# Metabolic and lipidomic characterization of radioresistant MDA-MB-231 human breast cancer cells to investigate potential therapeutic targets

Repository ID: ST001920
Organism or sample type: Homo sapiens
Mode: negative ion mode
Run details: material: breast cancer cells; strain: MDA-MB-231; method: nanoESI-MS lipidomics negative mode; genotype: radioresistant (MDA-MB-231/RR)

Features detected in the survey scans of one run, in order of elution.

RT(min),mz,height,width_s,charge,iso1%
1.83,600.9,3.2e3,4,1,57
1.83,1061.0,3.1e3,5,-,-
1.83,1031.4,3.1e3,4,-,-
1.83,819.5,4.8e3,6,-,-
1.83,558.2,4.7e3,6,-,-
1.83,628.2,3.5e3,6,-,-
1.83,557.8,3.4e3,2,-,-
1.83,817.9,3.3e3,5,-,-
1.83,1038.9,3.1e3,13,-,-
1.83,812.1,3.1e3,1,-,-
1.83,757.5,3.0e3,2,-,-
1.84,587.7,5.1e3,6,-,-
1.84,590.4,5.0e3,1,-,-
1.84,632.1,4.8e3,9,-,-
1.84,1065.6,3.5e3,6,-,-
1.84,1041.6,3.1e3,6,-,-
1.84,640.2,5.9e3,3,-,-
1.84,606.6,5.8e3,8,-,-
1.84,551.1,4.3e3,6,-,-
1.84,593.5,3.7e3,2,-,-
1.84,628.2,3.0e3,9,-,-
1.84,596.5,5.7e3,1,-,-
1.84,509.1,5.0e3,7,-,-
1.84,538.1,4.7e3,2,-,-
1.84,552.2,4.4e3,4,-,-
1.84,633.3,4.4e3,6,-,-
1.84,623.9,4.1e3,12,-,-
1.84,750.4,3.8e3,6,-,-
1.84,1030.6,3.2e3,15,-,-
1.84,819.5,4.7e3,4,-,-
1.84,864.6,4.1e3,6,-,-
1.84,1079.0,3.2e3,2,-,-
1.84,1041.7,3.2e3,3,-,-
1.84,1071.3,3.0e3,4,-,-
1.84,582.6,6.6e3,7,-,-
1.84,600.0,6.3e3,6,-,-
1.84,790.3,6.2e3,6,-,-
1.84,614.1,6.1e3,10,-,-
1.84,774.5,4.9e3,7,-,-
1.84,577.2,4.0e3,7,-,-
1.84,636.1,3.5e3,9,-,-
1.84,625.9,3.4e3,3,-,-
1.84,1042.2,3.2e3,2,-,-
1.84,816.5,3.0e3,6,-,-
1.84,638.3,3.0e3,2,-,-
1.85,718.7,7.5e3,2,-,-
1.85,565.8,6.9e3,1,-,-
1.85,809.6,5.8e3,16,-,-
1.85,863.6,4.6e3,6,-,-
1.85,509.4,4.1e3,1,-,-
1.85,1076.6,3.2e3,3,-,-
1.85,1039.2,3.1e3,7,-,-
1.85,818.4,7.1e3,8,-,-
1.85,784.1,4.8e3,12,-,-
1.85,557.0,4.7e3,7,-,-
1.85,639.9,4.7e3,7,-,-
1.85,636.1,3.3e3,7,-,-
1.85,1013.5,3.3e3,5,-,-
1.85,559.0,6.4e3,9,-,-
1.85,598.1,4.5e3,7,-,-
1.85,1067.0,4.2e3,3,-,-
1.85,832.3,3.7e3,9,-,-
1.85,539.8,3.2e3,6,-,-
1.85,748.5,7.4e3,4,-,-
1.85,561.4,5.6e3,1,-,-
1.85,721.6,5.4e3,1,-,-
1.85,1046.4,3.2e3,2,-,-
1.85,576.1,5.7e3,7,-,-
1.85,1090.4,3.4e3,6,-,-
1.86,808.8,6.7e3,15,-,-
1.86,550.1,5.1e3,9,-,-
1.86,534.6,4.9e3,1,-,-
1.86,595.9,4.8e3,1,-,-
1.86,1068.7,4.5e3,6,-,-
1.86,722.5,4.4e3,3,-,-
1.86,1059.3,3.5e3,5,-,-
1.86,1066.9,3.4e3,2,-,-
1.86,1059.9,3.0e3,1,-,-
1.86,758.2,6.1e3,6,-,-
1.86,567.1,5.5e3,5,-,-
1.86,1088.9,3.2e3,13,1,88
1.86,1058.4,3.1e3,9,-,-
1.86,1069.3,3.1e3,8,-,-
1.86,761.2,7.2e3,8,-,-
1.86,614.4,5.0e3,1,-,-
1.86,632.3,4.9e3,10,-,-
1.86,510.9,4.5e3,3,-,-
1.86,576.4,4.5e3,3,-,-
1.86,819.7,3.2e3,1,-,-
1.86,835.1,3.1e3,3,-,-
1.86,625.0,3.0e3,1,-,-
1.87,630.1,4.1e3,3,-,-
1.87,581.8,3.8e3,3,-,-
1.87,791.4,3.4e3,4,-,-
1.87,610.5,7.4e3,3,-,-
1.87,787.4,7.1e3,1,-,-
1.87,590.9,4.3e3,7,-,-
1.87,721.5,3.2e3,3,-,-
1.87,789.5,7.1e3,9,-,-
1.87,609.2,7.0e3,6,-,-
